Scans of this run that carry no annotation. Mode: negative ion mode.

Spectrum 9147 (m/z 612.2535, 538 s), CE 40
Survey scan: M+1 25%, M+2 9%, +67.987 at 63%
50.902 3%, 78.958 16%, 196.038 8%, 279.233 68%, 300.975 20%, 301.016 9%, 476.279 100%, 544.263 19%

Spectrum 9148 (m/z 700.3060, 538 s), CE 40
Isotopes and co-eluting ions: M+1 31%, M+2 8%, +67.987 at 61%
112.984 100%, 114.151 11%, 143.111 9%, 176.027 10%, 180.975 17%, 300.961 20%, 301.003 67%

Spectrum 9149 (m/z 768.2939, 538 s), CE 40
78.958 16%, 82.048 2%, 112.985 6%, 168.043 6%, 206.790 2%, 224.071 3%, 279.200 3%, 279.233 100%, 280.236 37%, 281.248 64%,
300.997 14%, 476.702 2%, 488.331 2%, 504.317 3%, 711.403 2%

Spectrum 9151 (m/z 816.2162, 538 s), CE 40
90.919 9%, 187.102 11%, 275.167 10%, 279.236 14%, 300.986 100%, 492.067 12%

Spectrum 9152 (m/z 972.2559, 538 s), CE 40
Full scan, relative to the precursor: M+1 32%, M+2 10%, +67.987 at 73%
207.058 22%, 246.752 24%, 300.902 24%, 300.971 100%, 301.025 52%, 458.875 24%, 842.407 26%, 927.466 28%

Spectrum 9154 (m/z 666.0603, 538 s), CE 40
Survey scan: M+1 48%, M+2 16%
74.006 3%, 74.010 2%, 76.885 2%, 99.925 5%, 137.907 2%, 184.040 27%, 193.066 3%, 221.061 5%, 249.056 3%, 301.000 19%,
359.004 3%, 666.061 100%

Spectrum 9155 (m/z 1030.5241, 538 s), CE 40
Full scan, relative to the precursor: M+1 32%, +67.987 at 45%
74.975 20%, 112.985 52%, 295.900 22%, 301.002 100%, 327.352 20%, 372.999 23%, 512.667 25%, 557.428 20%, 902.203 25%, 951.177 24%

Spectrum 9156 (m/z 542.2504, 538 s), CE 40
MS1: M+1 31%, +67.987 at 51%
78.958 64%, 96.969 5%, 104.034 2%, 150.979 2%, 152.995 98%, 174.977 5%, 192.988 5%, 205.984 5%, 262.011 10%, 279.233 7%,
280.020 6%, 300.961 3%, 301.004 18%, 455.220 11%, 542.250 100%

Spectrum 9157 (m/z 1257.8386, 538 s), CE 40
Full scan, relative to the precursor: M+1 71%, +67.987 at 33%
109.994 4%, 127.107 4%, 193.978 3%, 196.037 6%, 239.941 4%, 263.870 4%, 268.940 4%, 279.200 6%, 279.233 71%, 300.982 33%,
355.066 4%, 476.279 100%, 710.837 7%, 1164.114 5%

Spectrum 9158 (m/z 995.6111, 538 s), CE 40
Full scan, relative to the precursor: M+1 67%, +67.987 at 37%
78.959 16%, 159.157 4%, 162.025 4%, 196.039 7%, 279.233 76%, 300.990 38%, 335.382 4%, 350.878 4%, 446.536 4%, 476.279 100%,
710.489 4%, 710.615 8%, 911.145 4%, 936.171 4%

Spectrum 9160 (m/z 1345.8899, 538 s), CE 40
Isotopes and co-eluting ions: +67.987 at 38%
97.927 12%, 279.233 100%, 297.250 15%, 301.002 74%, 383.021 14%, 504.311 52%, 711.303 25%, 766.538 31%

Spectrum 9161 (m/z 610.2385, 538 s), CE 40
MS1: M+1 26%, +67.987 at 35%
78.958 70%, 110.975 51%, 152.995 100%, 262.013 11%, 279.236 11%, 300.984 44%, 460.169 9%, 537.996 9%, 542.252 86%, 610.241 42%

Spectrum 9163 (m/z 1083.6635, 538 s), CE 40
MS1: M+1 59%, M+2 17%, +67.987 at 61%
89.007 21%, 123.120 26%, 279.234 100%, 300.969 86%, 301.025 45%, 371.382 22%, 504.321 58%, 711.416 26%

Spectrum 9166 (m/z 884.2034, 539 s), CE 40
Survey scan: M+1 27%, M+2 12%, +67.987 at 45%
128.149 6%, 133.976 7%, 146.016 6%, 213.794 7%, 213.814 100%, 227.125 6%, 300.967 10%, 301.007 20%, 304.034 6%

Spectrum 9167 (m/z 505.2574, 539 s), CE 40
78.958 6%, 242.081 2%, 279.233 45%, 280.237 100%

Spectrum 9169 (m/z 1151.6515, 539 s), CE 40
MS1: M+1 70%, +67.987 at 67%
112.985 30%, 117.141 15%, 300.993 100%, 305.724 19%

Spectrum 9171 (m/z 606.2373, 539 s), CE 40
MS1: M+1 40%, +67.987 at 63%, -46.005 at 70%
62.904 18%, 78.958 23%, 112.985 30%, 164.927 25%, 182.151 22%, 196.039 25%, 301.003 100%, 430.235 23%, 560.236 40%, 566.062 21%

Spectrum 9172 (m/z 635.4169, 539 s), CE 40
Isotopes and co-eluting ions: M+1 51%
187.859 12%, 290.999 11%, 301.001 100%, 330.942 11%, 333.098 14%, 449.171 10%, 602.208 11%, 627.683 13%

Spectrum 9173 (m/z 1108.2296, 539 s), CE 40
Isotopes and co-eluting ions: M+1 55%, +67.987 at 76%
123.913 8%, 230.798 9%, 232.997 9%, 301.000 100%, 460.713 12%, 714.009 36%, 731.803 10%

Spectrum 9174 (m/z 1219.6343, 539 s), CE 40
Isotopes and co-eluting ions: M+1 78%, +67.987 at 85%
98.968 16%, 112.902 15%, 112.984 32%, 142.833 16%, 180.071 16%, 292.841 19%, 300.874 18%, 300.987 100%, 301.042 23%, 301.098 23%,
477.238 16%, 555.249 18%, 671.515 17%, 713.834 16%, 753.912 18%, 814.765 18%

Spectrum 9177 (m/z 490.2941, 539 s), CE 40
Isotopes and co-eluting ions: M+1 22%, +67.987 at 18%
76.012 2%, 78.958 15%, 154.028 2%, 210.057 8%, 279.233 100%, 300.991 23%, 490.296 69%

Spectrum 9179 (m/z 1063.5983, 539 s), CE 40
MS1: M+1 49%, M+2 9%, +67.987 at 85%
77.949 12%, 78.958 10%, 159.137 11%, 208.079 12%, 261.247 10%, 271.248 12%, 279.233 54%, 300.985 100%, 476.280 59%, 544.279 23%,
710.753 29%

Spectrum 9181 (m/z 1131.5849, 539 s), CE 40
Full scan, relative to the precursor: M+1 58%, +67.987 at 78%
78.959 24%, 95.975 21%, 142.095 20%, 279.237 82%, 300.987 100%, 476.284 90%, 498.862 22%, 544.270 26%, 972.858 25%

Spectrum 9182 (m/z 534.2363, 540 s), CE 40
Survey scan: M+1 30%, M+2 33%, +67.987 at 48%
78.958 43%, 96.969 3%, 104.846 3%, 140.012 6%, 152.997 8%, 171.006 6%, 193.043 3%, 196.040 12%, 214.049 4%, 279.233 100%,
300.971 16%, 301.014 12%, 342.121 3%, 476.278 97%, 534.238 64%

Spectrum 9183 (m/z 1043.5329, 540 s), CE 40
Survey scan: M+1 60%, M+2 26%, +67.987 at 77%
78.958 30%, 152.996 11%, 213.979 15%, 213.999 57%, 214.019 67%, 214.040 32%, 279.232 55%, 300.981 72%, 301.030 20%, 338.827 11%,
476.278 100%, 711.320 11%, 975.560 16%

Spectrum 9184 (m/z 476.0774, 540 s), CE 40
52.919 6%, 78.958 77%, 96.968 7%, 140.011 5%, 152.995 19%, 171.006 20%, 196.038 10%, 214.050 3%, 279.185 3%, 279.201 3%,
279.233 100%, 300.970 5%, 301.013 5%, 402.247 3%

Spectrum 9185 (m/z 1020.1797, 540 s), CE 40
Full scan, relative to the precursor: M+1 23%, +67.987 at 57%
78.959 44%, 152.997 74%, 300.913 24%, 300.978 100%, 301.035 41%, 312.168 27%, 433.238 34%, 711.097 27%, 764.542 21%

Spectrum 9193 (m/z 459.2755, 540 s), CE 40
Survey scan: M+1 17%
71.020 6%, 72.965 5%, 98.000 26%, 99.008 27%, 133.030 11%, 134.973 5%, 161.024 64%, 199.863 6%, 279.232 35%, 284.151 7%,
297.246 10%, 299.204 12%, 300.988 62%, 355.231 7%, 399.113 5%, 399.218 100%, 459.272 75%

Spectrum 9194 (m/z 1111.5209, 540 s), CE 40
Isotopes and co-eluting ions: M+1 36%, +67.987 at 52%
78.958 34%, 91.901 12%, 152.995 15%, 213.958 18%, 213.984 52%, 214.004 88%, 214.024 63%, 214.049 22%, 248.872 14%, 279.236 39%,
300.980 100%, 301.030 24%, 476.285 55%, 519.853 14%, 711.825 22%, 711.969 19%

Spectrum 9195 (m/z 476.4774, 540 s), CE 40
52.919 4%, 52.922 3%, 78.958 97%, 96.968 8%, 140.011 6%, 152.995 23%, 171.005 26%, 196.037 10%, 214.048 3%, 279.233 100%,
301.001 5%, 402.241 2%

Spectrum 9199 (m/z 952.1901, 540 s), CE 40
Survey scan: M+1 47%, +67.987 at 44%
79.990 8%, 116.024 7%, 214.940 100%, 301.003 27%

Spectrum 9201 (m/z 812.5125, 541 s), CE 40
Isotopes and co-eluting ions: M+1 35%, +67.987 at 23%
96.959 45%, 113.996 5%, 119.962 5%, 213.844 13%, 213.869 100%, 278.749 6%, 293.180 80%, 300.982 27%

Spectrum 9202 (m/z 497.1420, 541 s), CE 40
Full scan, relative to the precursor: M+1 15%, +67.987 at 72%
66.935 2%, 89.023 3%, 96.959 31%, 157.012 4%, 158.934 3%, 292.990 3%, 293.180 100%, 300.974 6%, 320.300 2%, 361.168 21%,
361.294 3%, 363.358 2%, 429.159 3%, 490.148 3%

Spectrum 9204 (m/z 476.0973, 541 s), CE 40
52.919 4%, 78.958 100%, 96.968 9%, 140.011 5%, 152.995 27%, 171.006 27%, 196.038 8%, 214.050 2%, 279.201 3%, 279.233 77%,
300.977 5%, 402.250 3%

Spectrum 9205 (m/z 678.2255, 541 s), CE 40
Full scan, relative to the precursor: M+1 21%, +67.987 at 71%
78.958 40%, 152.996 76%, 188.819 27%, 194.041 27%, 301.005 100%, 424.829 26%, 455.984 26%, 497.299 23%, 542.255 39%, 610.245 49%,
623.364 25%

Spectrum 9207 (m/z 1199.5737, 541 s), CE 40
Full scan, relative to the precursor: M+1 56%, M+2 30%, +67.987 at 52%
170.790 24%, 279.235 27%, 287.173 21%, 300.971 100%, 301.033 46%, 366.009 23%, 371.210 21%, 476.283 35%, 933.684 24%, 1017.388 23%

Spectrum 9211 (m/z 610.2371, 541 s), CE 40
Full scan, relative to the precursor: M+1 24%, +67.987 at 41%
78.958 64%, 95.987 5%, 96.959 6%, 110.975 27%, 152.995 100%, 192.990 5%, 205.987 6%, 262.012 12%, 279.236 9%, 280.024 8%,
294.186 7%, 300.985 36%, 350.978 4%, 476.282 10%, 542.251 78%, 542.334 6%, 610.243 25%

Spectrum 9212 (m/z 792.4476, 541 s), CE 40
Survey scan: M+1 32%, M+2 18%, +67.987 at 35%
78.958 24%, 93.056 4%, 96.959 60%, 152.996 6%, 279.235 11%, 293.179 100%, 300.988 49%, 442.900 6%, 476.285 21%, 667.520 6%,
710.215 11%

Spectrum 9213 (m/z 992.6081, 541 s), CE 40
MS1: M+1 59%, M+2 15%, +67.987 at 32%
75.006 13%, 217.100 100%, 279.236 23%, 300.987 36%, 476.285 21%, 524.662 13%, 734.920 13%

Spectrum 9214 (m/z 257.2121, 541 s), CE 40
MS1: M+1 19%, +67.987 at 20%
140.996 1%, 188.997 1%, 209.191 4%, 211.185 1%, 211.206 55%, 216.992 2%, 236.998 2%, 239.203 1%, 257.212 100%

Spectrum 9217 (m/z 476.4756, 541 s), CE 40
52.919 4%, 52.922 3%, 78.958 100%, 96.968 9%, 140.011 4%, 152.995 23%, 171.006 29%, 196.037 8%, 214.049 2%, 279.233 68%,
300.971 3%, 301.015 2%, 402.241 3%

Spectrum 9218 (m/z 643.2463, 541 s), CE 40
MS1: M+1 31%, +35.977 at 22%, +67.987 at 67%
279.237 100%, 300.944 22%, 301.003 40%, 387.080 24%, 507.282 96%

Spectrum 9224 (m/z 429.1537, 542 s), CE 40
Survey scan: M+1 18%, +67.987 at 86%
89.024 4%, 96.959 35%, 157.013 4%, 293.145 4%, 293.179 100%, 300.990 8%, 361.167 19%, 429.159 9%

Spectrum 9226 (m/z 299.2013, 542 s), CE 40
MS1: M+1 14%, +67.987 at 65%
79.957 1%, 82.003 1%, 150.989 1%, 190.994 1%, 202.994 1%, 213.944 1%, 213.976 1%, 213.996 2%, 214.016 3%, 214.037 1%,
214.066 1%, 216.075 1%, 216.134 1%, 216.167 2%, 238.996 1%, 266.966 1%, 278.992 1%, 282.996 3%, 299.202 100%

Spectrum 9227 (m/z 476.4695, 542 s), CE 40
52.919 4%, 52.922 3%, 78.958 100%, 96.968 10%, 140.010 3%, 152.995 25%, 171.006 27%, 196.037 7%, 279.233 65%, 300.981 3%,
402.241 3%

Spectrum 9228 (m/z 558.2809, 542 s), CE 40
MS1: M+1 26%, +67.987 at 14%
74.896 3%, 78.958 18%, 152.996 6%, 154.029 4%, 160.864 3%, 210.056 9%, 213.748 34%, 213.772 27%, 228.066 3%, 275.751 3%,
279.233 100%, 300.982 14%, 490.294 99%, 558.287 12%

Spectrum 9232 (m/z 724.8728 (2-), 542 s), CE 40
112.984 18%, 152.994 21%, 215.948 100%, 246.393 9%, 265.216 12%, 279.232 36%, 300.974 19%, 301.013 20%, 326.375 9%, 396.651 9%,
397.130 13%, 595.078 11%

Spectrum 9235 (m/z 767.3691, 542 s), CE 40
78.958 12%, 112.985 2%, 168.044 4%, 224.070 3%, 279.233 100%, 280.237 62%, 300.979 10%, 504.318 3%, 505.318 3%, 710.645 4%,
710.772 3%

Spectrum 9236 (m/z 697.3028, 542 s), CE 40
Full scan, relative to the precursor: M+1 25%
54.949 24%, 195.007 29%, 300.969 98%, 301.013 100%

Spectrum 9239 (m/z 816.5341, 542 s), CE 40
112.986 11%, 257.261 11%, 279.236 16%, 299.209 10%, 300.962 35%, 301.005 100%, 437.656 11%, 715.455 39%, 741.618 11%, 808.941 12%

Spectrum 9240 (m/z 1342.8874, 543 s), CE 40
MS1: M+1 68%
158.822 15%, 221.204 14%, 249.912 14%, 279.231 18%, 300.940 23%, 300.996 100%, 715.483 23%, 837.858 18%

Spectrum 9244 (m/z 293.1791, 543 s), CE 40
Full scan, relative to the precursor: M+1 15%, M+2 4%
96.959 67%, 215.089 3%, 293.179 100%

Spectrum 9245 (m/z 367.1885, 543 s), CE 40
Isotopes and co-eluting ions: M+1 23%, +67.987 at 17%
299.201 100%, 299.256 3%, 300.993 4%, 367.189 50%

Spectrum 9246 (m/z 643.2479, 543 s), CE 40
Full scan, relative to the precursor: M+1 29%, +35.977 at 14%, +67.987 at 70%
56.085 21%, 57.906 16%, 99.100 20%, 123.070 18%, 150.179 19%, 152.996 20%, 279.232 100%, 300.978 93%, 360.422 22%, 460.142 21%,
507.270 96%

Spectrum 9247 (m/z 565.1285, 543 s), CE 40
78.958 8%, 89.024 3%, 96.959 13%, 242.083 4%, 279.233 67%, 280.203 3%, 280.236 100%, 293.180 45%, 300.997 11%, 361.167 20%,
504.310 11%, 505.313 87%, 507.277 3%

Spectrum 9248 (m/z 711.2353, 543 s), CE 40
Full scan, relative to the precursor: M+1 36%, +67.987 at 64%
279.236 43%, 300.966 29%, 301.007 100%, 358.313 22%, 507.279 47%, 642.012 22%

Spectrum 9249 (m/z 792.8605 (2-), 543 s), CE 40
112.984 2%, 115.287 2%, 152.995 8%, 171.004 6%, 213.978 6%, 213.999 14%, 214.019 15%, 214.044 6%, 214.069 4%, 279.233 13%,
293.179 100%, 293.217 3%, 294.052 2%, 300.990 14%, 336.462 2%, 351.260 2%, 476.277 29%, 621.300 3%, 711.058 2%

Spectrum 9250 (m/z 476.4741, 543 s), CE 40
52.919 3%, 52.922 2%, 78.958 100%, 96.968 8%, 140.011 3%, 152.995 24%, 171.006 28%, 196.038 4%, 214.049 2%, 279.233 51%,
301.005 4%, 402.240 3%

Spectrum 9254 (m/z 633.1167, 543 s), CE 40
55.910 18%, 64.885 18%, 86.907 18%, 112.985 52%, 220.099 100%, 293.181 53%, 300.992 43%, 337.040 25%, 361.168 31%, 570.230 21%,
584.635 21%

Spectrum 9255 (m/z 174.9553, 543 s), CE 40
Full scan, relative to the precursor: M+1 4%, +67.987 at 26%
118.965 29%, 146.960 100%, 160.976 5%, 174.955 17%

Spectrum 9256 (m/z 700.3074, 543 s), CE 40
59.013 19%, 112.985 60%, 150.068 20%, 255.235 21%, 256.238 22%, 289.840 17%, 296.272 17%, 300.976 100%, 301.016 26%, 371.875 20%,
397.141 37%, 398.142 35%, 403.057 15%

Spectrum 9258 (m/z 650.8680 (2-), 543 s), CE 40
141.830 14%, 146.960 13%, 174.955 49%, 177.450 16%, 242.943 19%, 259.928 13%, 300.982 100%, 359.601 12%, 661.990 16%, 709.928 18%,
802.986 13%

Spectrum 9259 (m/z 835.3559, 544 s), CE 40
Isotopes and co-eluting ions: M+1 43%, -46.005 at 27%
95.112 22%, 96.944 22%, 272.238 24%, 300.977 100%, 424.993 21%, 709.919 42%, 751.766 24%

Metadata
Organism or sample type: Triticum aestivum
Mass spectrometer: Thermo Q Exactive HF-X Orbitrap
Extract: 80% methanol
Strain: Zhoumai 22
Material: grain
Method: negative polarity, C18
Sample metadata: sample source: wheat grains; cultivar: ZM22
Project: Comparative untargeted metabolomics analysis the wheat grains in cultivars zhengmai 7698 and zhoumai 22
